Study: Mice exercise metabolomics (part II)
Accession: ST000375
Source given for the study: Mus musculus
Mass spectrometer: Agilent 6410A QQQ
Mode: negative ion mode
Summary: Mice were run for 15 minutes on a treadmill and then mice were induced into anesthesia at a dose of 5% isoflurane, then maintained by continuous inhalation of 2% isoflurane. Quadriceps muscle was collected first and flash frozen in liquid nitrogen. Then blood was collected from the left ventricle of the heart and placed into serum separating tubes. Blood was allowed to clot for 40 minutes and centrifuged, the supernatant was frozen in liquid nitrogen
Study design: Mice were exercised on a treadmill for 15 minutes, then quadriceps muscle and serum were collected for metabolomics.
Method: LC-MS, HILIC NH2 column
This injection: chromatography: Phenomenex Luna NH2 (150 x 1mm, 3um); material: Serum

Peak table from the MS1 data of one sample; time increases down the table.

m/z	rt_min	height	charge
171.142	29.68	1.6e3	-
197.811	29.71	1.6e3	-
195.814	29.71	1.4e3	-
274.055	29.74	1.3e3	-
134.898	29.76	1.9e3	-
248.047	29.76	1.3e3	-
210.934	29.78	4.5e3	-
288.912	29.83	3.4e3	-
258.925	29.83	2.1e3	-
364.893	29.86	1.4e3	-
274.057	29.88	1.3e3	-
176.050	29.89	2.4e3	-
157.127	29.94	2.4e3	-
193.057	29.94	1.8e3	-
288.912	29.96	3.2e3	-
232.998	29.96	1.3e3	-
233.928	29.99	1.8e3	-
210.936	30.08	5.0e3	-
233.927	30.09	1.7e3	-
283.268	30.13	2.6e3	-
134.899	30.13	1.5e3	-
417.075	30.13	1.3e3	-
285.104	30.14	2.4e3	-
274.057	30.16	1.4e3	-
325.021	30.18	1.7e3	-
227.205	30.19	1.6e3	-
176.048	30.23	2.2e3	-
234.926	30.24	1.8e3	-
115.079	30.36	1.4e3	-
261.061	30.38	2.7e3	-
172.961	30.43	6.3e3	-
194.908	30.44	1.8e3	-
232.998	30.44	1.4e3	-
210.934	30.49	4.9e3	-
258.923	30.49	2.1e3	-
194.910	30.53	2.0e3	-
325.025	30.54	1.4e3	-
134.897	30.59	1.6e3	-
248.050	30.63	1.4e3	-
325.020	30.64	1.3e3	-
